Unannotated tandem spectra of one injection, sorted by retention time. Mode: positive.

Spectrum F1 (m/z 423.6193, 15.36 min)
mz = [195.1096,200.0663,259.3034,353.7491,377.0645,377.3113,378.3258,405.2594,406.3668,407.2394];
intensity = [408,1000,118,125,201,347,142,206,162,619];

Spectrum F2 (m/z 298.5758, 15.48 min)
mz = [139.1151,155.1472,171.0843,236.9590,252.7408,253.2718,254.0844,268.2718,270.0844,282.3335];
intensity = [267,224,408,209,219,469,603,347,1000,114];

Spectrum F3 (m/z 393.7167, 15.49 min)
mz = [199.1035,211.1526,251.1648,267.1637,268.1594,269.1314,270.1830,309.1377,335.2518,375.2507];
intensity = [96,108,89,208,1000,405,66,55,186,54];

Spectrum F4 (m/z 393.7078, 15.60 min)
mz = [199.0227,211.1744,251.1697,267.1219,268.1630,269.1651,309.1492,335.2557,375.2548,377.1862];
intensity = [85,55,86,217,1000,487,69,170,67,60];

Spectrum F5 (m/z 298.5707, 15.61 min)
mz = [174.9905,184.2091,252.7404,253.1481,254.3031,255.1136,261.2346,268.1773,270.2915,279.2360];
intensity = [280,336,188,48,415,125,63,335,1000,61];

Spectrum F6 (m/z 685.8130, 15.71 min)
mz = [389.2102,429.1034,443.1781,496.3969,515.4924,526.2719,575.4281,598.1782,599.2097,599.5280];
intensity = [803,570,339,535,367,644,894,604,1000,722];

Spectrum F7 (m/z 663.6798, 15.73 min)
mz = [495.2592,496.3074,497.2694,551.3045,552.2786,607.3085,608.2767];
intensity = [302,215,64,898,375,1000,285];

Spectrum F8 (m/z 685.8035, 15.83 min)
mz = [329.2203,371.1826,372.2126,387.2510,427.1985,429.2426,430.1986,598.1643,613.3661,683.3763];
intensity = [78,323,153,133,90,1000,108,58,76,72];

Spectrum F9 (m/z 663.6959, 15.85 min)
mz = [495.2477,496.2108,551.2988,551.8810,552.2455,553.3033,607.2925,608.3119];
intensity = [273,172,711,54,275,49,1000,201];

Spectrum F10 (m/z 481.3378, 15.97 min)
mz = [325.1788,355.2015,356.2026,453.3069,465.3244];
intensity = [128,1000,161,41,52];

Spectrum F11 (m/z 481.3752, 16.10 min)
mz = [226.9569,239.1275,283.0904,325.1971,355.1774,356.1751,435.3564,436.2617,463.4375,465.2847];
intensity = [140,125,329,151,1000,209,139,95,215,818];

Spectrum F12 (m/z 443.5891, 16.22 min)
mz = [199.1644,261.1088,275.8427,367.2585,385.2743,397.1463,399.0567,424.5166,425.2472,427.2856];
intensity = [330,1000,425,359,866,426,330,406,994,928];

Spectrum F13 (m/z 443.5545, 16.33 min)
mz = [247.1794,261.0321,275.7967,367.3784,385.1901,386.2622,397.2730,399.1826,426.2711,427.2190];
intensity = [385,1000,283,259,425,330,328,267,264,272];

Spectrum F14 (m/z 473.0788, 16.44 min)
mz = [172.0855,305.1096,361.1691,413.1079,415.2759,417.2168,427.2585,429.2112,455.2690,471.3814];
intensity = [470,797,277,328,1000,419,231,310,252,243];

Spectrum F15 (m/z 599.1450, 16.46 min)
mz = [255.1257,313.1689,314.1766,319.2130,371.2213,397.2073,555.1436,583.2770,596.9994,597.3418];
intensity = [234,882,232,419,319,250,408,248,1000,500];

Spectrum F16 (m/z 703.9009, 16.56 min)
mz = [263.0417,285.0228,391.2219,419.1378,420.0804,569.3174,570.3398,571.2784,685.3468,701.4904];
intensity = [195,49,44,682,104,1000,192,90,129,67];

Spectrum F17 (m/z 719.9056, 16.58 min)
mz = [549.2720,555.1469,566.8884,576.1786,652.5452,657.3574,675.4560,693.3047,704.9281,716.4000];
intensity = [903,846,526,642,848,844,877,1000,890,740];

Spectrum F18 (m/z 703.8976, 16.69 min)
mz = [263.1037,419.0792,420.1775,555.2374,569.3401,570.3235,601.4253,603.5393,685.3514,686.3461];
intensity = [223,474,192,247,1000,621,125,121,152,139];

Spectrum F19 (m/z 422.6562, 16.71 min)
mz = [134.1260,148.0827,296.1946,322.2344,323.2769,336.2500,337.2285,338.2870,350.2763,351.2398];
intensity = [415,125,98,102,49,1000,361,94,101,64];

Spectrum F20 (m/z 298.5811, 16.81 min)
mz = [107.0224,137.1411,161.0204,212.1782,239.2094,251.0226,253.1441,261.1769,268.3361,270.2715];
intensity = [1000,887,173,194,562,717,166,209,374,293];

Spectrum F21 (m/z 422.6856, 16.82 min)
mz = [134.1171,148.0572,296.1679,322.2773,336.2183,337.2278,338.2531,350.2684,351.3303];
intensity = [144,80,43,88,1000,354,49,105,67];

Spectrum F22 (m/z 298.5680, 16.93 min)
mz = [214.0845,245.1155,263.2403,268.2717,282.2076];
intensity = [503,1000,782,994,343];

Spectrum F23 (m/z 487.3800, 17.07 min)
mz = [264.0370,305.0861,429.4094,439.3936,441.1959,467.2048,468.3209,469.3800,471.2681,485.3648];
intensity = [399,766,537,254,518,282,375,291,308,1000];

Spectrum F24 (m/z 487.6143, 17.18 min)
mz = [245.2126,264.0955,273.0663,305.1530,315.2338,429.2740,441.2528,468.3211,469.2346,471.2389];
intensity = [411,814,435,919,555,1000,724,660,366,790];

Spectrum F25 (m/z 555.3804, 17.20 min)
mz = [297.2080,327.1363,371.1507,509.2778,511.1835,537.1819,537.4545,538.3728,539.3926,553.2241];
intensity = [257,1000,760,512,470,387,477,312,875,313];

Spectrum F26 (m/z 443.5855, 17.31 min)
mz = [226.8929,261.0786,275.7411,306.7950,311.2609,357.0926,363.2371,382.2675,385.2809,399.2091];
intensity = [444,744,474,391,585,964,458,469,1000,890];

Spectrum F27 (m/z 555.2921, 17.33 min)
mz = [327.1608,371.2273,509.4330,511.2367,513.3611,537.2722,538.4654,539.0598,539.2994,551.2463];
intensity = [906,1000,336,501,320,657,507,332,507,445];

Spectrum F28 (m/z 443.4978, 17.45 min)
mz = [261.0699,262.0412,306.8611,311.2628,357.1013,386.2671,397.2778,399.1764,427.2465,441.3187];
intensity = [1000,367,399,333,402,268,425,509,268,252];

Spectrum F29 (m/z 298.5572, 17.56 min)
mz = [195.9594,198.8968,254.1774,260.1159,268.3338];
intensity = [1000,469,86,465,57];

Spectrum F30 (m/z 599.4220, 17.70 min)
mz = [319.1464,415.2050,553.3405,554.1089,555.2132,579.4154,580.1337,595.2314,597.0002,597.4133];
intensity = [547,843,396,489,927,543,525,412,1000,800];

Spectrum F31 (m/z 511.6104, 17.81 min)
mz = [220.9440,283.0255,327.1289,453.2479,466.0689,467.1745,469.2574,493.3311,494.4442,495.3516];
intensity = [299,356,313,419,364,591,289,815,278,1000];

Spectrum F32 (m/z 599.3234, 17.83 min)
mz = [415.2300,502.2874,535.1788,555.2014,577.3196,579.3319,579.8102,580.4904,581.2825,597.2145];
intensity = [743,303,313,601,394,566,329,322,446,1000];

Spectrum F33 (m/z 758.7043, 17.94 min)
mz = [301.2150,429.1071,496.2734,503.0206,660.5220,721.5772,723.1116,734.3053,738.5275,753.7866];
intensity = [417,1000,644,562,372,617,360,487,497,388];

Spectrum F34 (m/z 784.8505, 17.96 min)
mz = [597.4211,598.4880,721.4268,722.5037,741.0202,758.4036,765.7327,766.2006,777.4135,779.4944];
intensity = [843,514,540,1000,398,708,417,425,388,589];

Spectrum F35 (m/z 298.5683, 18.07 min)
mz = [140.0845,158.1154,219.0239,235.0174,237.9517,257.0260,270.3031,275.0533,279.2550,279.9280];
intensity = [376,730,400,362,629,445,362,493,1000,356];

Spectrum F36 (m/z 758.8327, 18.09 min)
mz = [429.0090,659.4191,730.9462,737.4584,737.9613,738.3629,738.5490,739.4221,741.3344,741.6210];
intensity = [297,273,268,239,253,1000,425,612,243,294];

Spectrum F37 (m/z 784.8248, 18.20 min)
mz = [485.1479,503.3324,668.9932,698.8467,723.4380,741.7032,744.0727,745.9041,764.8550,765.4154];
intensity = [719,876,709,776,1000,819,808,706,678,813];

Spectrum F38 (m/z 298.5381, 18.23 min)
mz = [171.1467,216.9907,242.1470,254.1616,255.8029,273.7202,274.7066,275.8099,280.1052,282.8657];
intensity = [529,363,543,381,432,396,429,343,1000,380];

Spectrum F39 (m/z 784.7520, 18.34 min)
mz = [681.0544,683.3463,701.4473,708.5826,722.3056,723.2015,736.5930,737.5633,745.0895,752.4905];
intensity = [622,831,661,757,821,570,1000,858,567,630];

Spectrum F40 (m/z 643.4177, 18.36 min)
mz = [304.1469,537.2987,542.5599,591.2034,595.7146,597.5057,599.2279,600.0101,603.7595,619.1807];
intensity = [347,382,399,626,353,495,1000,549,345,425];

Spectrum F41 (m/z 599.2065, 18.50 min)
mz = [538.2466,541.4698,555.2076,555.5431,563.7402,575.6473,576.5431,581.2700,597.0999,599.2000];
intensity = [130,132,515,174,130,125,174,128,149,1000];

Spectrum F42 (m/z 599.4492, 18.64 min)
mz = [537.1965,545.1129,552.0164,552.6923,555.1616,556.2726,558.7594,575.8456,581.0037,582.6998];
intensity = [475,485,530,587,923,1000,595,946,487,464];

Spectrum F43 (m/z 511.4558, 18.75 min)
mz = [464.3478,465.1139,467.0085,467.2582,485.2845,489.5285,493.0000,494.1875,495.1754,506.4554];
intensity = [429,617,1000,506,454,728,605,444,563,655];

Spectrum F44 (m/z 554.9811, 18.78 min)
mz = [475.1722,479.7459,495.8133,496.3879,508.7121,509.7749,511.2819,528.1412,535.2368,536.2701];
intensity = [1000,738,601,615,831,802,660,654,759,767];

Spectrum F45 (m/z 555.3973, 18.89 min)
mz = [235.0230,298.0019,362.8300,493.8453,507.9847,510.7965,511.2478,512.5077,529.2996,532.9772];
intensity = [438,588,558,441,578,1000,752,396,529,410];

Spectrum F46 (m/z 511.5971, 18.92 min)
mz = [464.3596,467.1797,467.7124,475.4172,484.9104,489.1375,491.2721,492.5502,494.1732,502.1499];
intensity = [626,707,628,500,483,967,502,567,1000,660];

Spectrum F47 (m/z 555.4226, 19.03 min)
mz = [491.3619,493.0846,497.3004,509.7487,510.7967,511.2407,525.6802,527.6619,533.7889,552.7275];
intensity = [546,701,551,1000,543,872,862,766,533,910];

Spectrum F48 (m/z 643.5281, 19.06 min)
mz = [471.9906,556.7716,572.5236,583.6474,594.3038,594.9594,598.8366,599.3539,624.5272,626.3900];
intensity = [258,330,331,330,439,1000,453,943,282,555];

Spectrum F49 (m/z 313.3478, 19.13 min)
mz = [133.0659,145.0542,211.0537,213.0844,227.1632,243.1352,257.1919,267.1479,284.2824,295.1070];
intensity = [347,428,445,583,721,642,1000,940,477,506];

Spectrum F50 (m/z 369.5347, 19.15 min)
mz = [211.2018,257.1470,273.1161,278.1157,304.0874,347.6838,349.0235,351.9012,354.8091,355.0525];
intensity = [248,231,224,212,305,1000,281,247,234,284];

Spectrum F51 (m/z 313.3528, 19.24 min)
mz = [197.1158,199.0579,205.0241,227.0992,231.1782,252.9207,257.2847,295.1187,296.1157,302.1155];
intensity = [673,528,504,525,612,646,835,528,1000,531];

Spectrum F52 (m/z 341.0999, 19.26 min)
mz = [109.1466,191.1156,209.0237,265.2830,283.2144,293.8142,294.9507,322.2947,326.8657,339.0237];
intensity = [443,568,809,602,546,1000,452,525,511,714];

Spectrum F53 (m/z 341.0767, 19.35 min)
mz = [155.0226,265.2540,311.7288,317.3346,321.0529,322.2266,323.9786,326.0222,331.1647,338.2405];
intensity = [637,1000,446,798,605,830,465,558,562,517];

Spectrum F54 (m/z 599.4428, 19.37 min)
mz = [432.1808,493.2981,501.9447,518.2501,519.0221,552.5576,568.8341,578.0223,586.7720,594.3834];
intensity = [332,313,311,1000,398,506,338,970,452,418];

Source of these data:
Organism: Fungi
Acquired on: amaZon X
Preparation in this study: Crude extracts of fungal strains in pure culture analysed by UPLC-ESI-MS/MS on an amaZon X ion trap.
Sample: setting: root endosphere isolate; method: UPLC-ESI-MS/MS, amaZon X; material: crude extract of pure fungal culture
Project: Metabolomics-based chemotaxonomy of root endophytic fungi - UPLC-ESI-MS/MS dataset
